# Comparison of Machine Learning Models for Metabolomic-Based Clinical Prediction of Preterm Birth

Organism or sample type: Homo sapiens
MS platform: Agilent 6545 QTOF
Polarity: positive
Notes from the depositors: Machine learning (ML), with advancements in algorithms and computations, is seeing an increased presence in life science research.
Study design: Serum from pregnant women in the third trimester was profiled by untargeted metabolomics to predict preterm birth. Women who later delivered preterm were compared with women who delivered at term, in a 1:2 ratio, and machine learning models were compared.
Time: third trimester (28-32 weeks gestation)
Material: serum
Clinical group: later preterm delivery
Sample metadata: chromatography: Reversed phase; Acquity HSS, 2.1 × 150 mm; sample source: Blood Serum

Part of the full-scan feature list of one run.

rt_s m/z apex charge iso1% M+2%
476 513.814 4.8e2 - - -
476 491.801 4.6e2 - - -
477 179.014 8.8e2 - - -
477 459.068 5.2e2 - - -
477 295.187 4.5e2 - - -
477 162.038 4.1e2 - - -
477 86.517 3.8e2 - - -
477 239.162 2.0e3 - - -
477 178.014 1.9e3 2 19 -
477 158.519 1.9e3 2 25 -
477 219.047 1.5e3 - - -
477 258.534 8.2e2 - - -
477 339.177 6.9e2 - - -
477 138.006 6.8e2 - - -
477 147.011 6.3e2 - - -
477 238.020 1.3e3 - - -
477 150.016 1.0e3 - - -
477 302.999 9.0e2 - - -
477 513.313 7.8e2 - - -
477 236.073 6.3e2 - - -
477 95.049 3.8e2 - - -
477 171.027 3.7e2 - - -
478 198.974 5.1e2 - - -
478 309.166 3.4e2 - - -
478 303.156 1.0e3 - - -
478 469.287 9.2e2 2 45 -
478 321.166 4.7e2 - - -
479 404.269 4.0e2 - - -
479 385.221 1.2e3 - - -
479 367.211 8.5e2 - - -
479 212.088 7.3e2 - - -
479 466.810 3.7e2 - - -
480 172.169 1.9e3 - - -
480 335.182 3.6e2 - - -
480 425.260 7.8e2 2 52 -
480 447.776 4.4e2 - - -
481 273.145 4.6e2 - - -
481 249.205 3.7e2 - - -
481 277.141 1.0e3 - - -
481 294.203 3.8e2 - - -
481 250.149 3.7e2 - - -
482 265.104 4.9e2 - - -
482 255.158 4.1e2 - - -
482 249.146 2.3e3 - - -
482 199.170 4.0e2 - - -
483 385.138 7.0e2 - - -
483 251.162 3.8e2 - - -
483 247.130 9.8e2 - - -
483 223.130 5.9e2 - - -
483 343.208 4.2e2 - - -
483 219.898 3.9e2 - - -
483 88.509 3.6e2 - - -
484 225.148 5.4e2 - - -
484 297.167 2.4e3 1 15 -
484 130.966 1.5e3 - - -
484 209.153 3.9e2 - - -
485 309.166 3.7e2 - - -
485 102.970 2.0e3 - - -
487 307.187 6.5e2 - - -
487 212.088 5.2e2 - - -
487 178.123 4.9e2 - - -
487 385.221 4.8e2 - - -
487 112.967 4.2e2 - - -
487 105.954 3.6e2 - - -
488 417.245 5.3e2 - - -
488 367.209 4.1e2 - - -
488 403.254 4.1e2 - - -
488 225.127 3.8e2 - - -
489 265.104 5.6e2 - - -
489 89.008 7.3e2 - - -
490 97.007 3.8e2 - - -
490 369.224 6.7e2 - - -
490 325.161 3.7e2 - - -
491 305.171 4.3e2 - - -
491 299.182 1.0e3 - - -
492 450.320 9.0e2 - - -
492 305.208 6.2e2 - - -
492 244.637 4.6e2 - - -
492 472.302 1.5e3 1 26 -
492 414.299 8.2e2 - - -
492 432.309 6.9e2 - - -
492 373.219 5.3e2 - - -
492 257.070 5.3e2 - - -
492 265.147 4.4e2 - - -
492 297.167 1.4e3 1 18 -
492 179.143 3.4e2 - - -
493 302.305 2.3e3 1 19 -
493 607.396 4.3e2 - - -
493 219.135 1.5e3 - - -
493 606.381 9.2e2 - - -
493 558.419 4.8e2 - - -
493 608.374 4.7e2 - - -
494 299.146 1.2e3 - - -
494 586.861 4.2e2 - - -
494 264.164 6.7e2 - - -
494 176.142 4.2e2 - - -
495 405.188 7.7e2 - - -
495 404.206 8.5e2 - - -
496 425.135 1.1e3 - - -
496 387.179 1.1e3 1 25 -
496 343.208 6.8e2 - - -
496 586.360 4.4e2 - - -
496 258.279 4.3e2 - - -
497 291.205 5.7e2 - - -
497 239.162 4.6e2 - - -
497 542.836 3.6e2 - - -
497 392.211 1.3e3 - - -
497 259.130 6.6e2 - - -
497 269.208 5.5e2 - - -
497 233.151 4.0e2 - - -
498 89.940 4.6e2 - - -
498 520.823 4.0e2 - - -
498 542.334 5.6e2 - - -
498 335.182 4.4e2 - - -
498 285.205 4.3e2 - - -
498 564.347 6.0e2 2 56 -
499 279.156 4.3e2 - - -
499 295.151 3.7e2 - - -
499 520.321 6.7e2 - - -
499 396.240 3.6e2 - - -
500 253.177 1.2e3 - - -
500 126.075 3.4e2 - - -
500 280.190 6.9e2 - - -
501 313.234 3.8e2 - - -
501 637.411 6.3e2 - - -
501 128.951 6.2e2 - - -
501 681.436 3.9e2 - - -
501 235.131 3.4e2 - - -
502 254.120 1.1e3 - - -
502 191.106 3.9e2 - - -
502 305.208 6.6e2 - - -
502 412.320 4.8e2 - - -
502 279.193 1.4e3 - - -
502 498.308 7.5e2 2 46 -
503 311.146 1.2e3 - - -
503 255.156 6.4e2 - - -
503 453.178 5.0e2 - - -
503 476.186 4.7e2 - - -
503 175.111 4.2e2 - - -
503 407.182 1.8e3 1 20 -
503 178.581 1.8e3 2 22 -
503 224.604 1.1e3 - - -
503 351.147 8.8e2 - - -
503 187.586 6.3e2 - - -
503 208.065 5.3e2 - - -
503 232.590 4.0e2 - - -
503 291.156 3.7e2 - - -
503 459.195 3.4e2 - - -
503 221.117 5.3e2 - - -
503 333.137 5.1e2 - - -
504 339.153 1.9e3 - - -
504 204.593 7.5e2 - - -
504 199.093 6.2e2 - - -
504 244.637 4.4e2 - - -
504 379.142 4.0e2 - - -
504 333.166 3.9e2 - - -
504 262.144 1.5e3 - - -
504 414.297 9.2e2 - - -
504 208.099 5.0e2 - - -
504 333.202 3.6e2 - - -
504 367.172 1.9e3 - - -
504 275.161 1.5e3 - - -
504 307.048 1.3e3 - - -
504 531.219 1.3e3 - - -
504 233.153 7.1e2 - - -
504 432.309 6.0e2 - - -
504 161.096 5.0e2 - - -
504 315.135 4.7e2 - - -
504 463.231 4.2e2 - - -
505 467.166 2.0e3 1 24 -
505 340.024 5.2e2 - - -
505 121.029 5.1e2 - - -
505 281.172 4.5e2 - - -
505 269.172 1.4e3 - - -
505 172.052 9.9e2 - - -
505 347.182 5.9e2 - - -
505 242.070 5.4e2 - - -
505 269.148 3.9e2 - - -
505 454.282 5.0e2 - - -
505 231.136 4.0e2 - - -
505 181.038 3.8e2 - - -
506 549.359 1.2e3 1 32 -
506 593.385 9.2e2 1 36 -
506 476.294 6.6e2 - - -
506 251.127 3.5e2 - - -
506 105.953 3.4e2 - - -
507 255.099 5.0e2 - - -
507 500.378 4.5e2 - - -
507 319.187 3.6e2 - - -
508 339.177 8.2e2 - - -
508 437.192 7.6e2 - - -
508 505.333 1.8e3 1 28 -
508 432.268 4.0e2 - - -
509 219.175 4.6e2 - - -
509 333.202 1.5e3 1 26 -
509 445.198 4.4e2 - - -
509 261.145 3.9e2 - - -
510 561.359 9.8e2 - - -
510 337.161 3.6e2 - - -
511 363.177 9.6e2 - - -
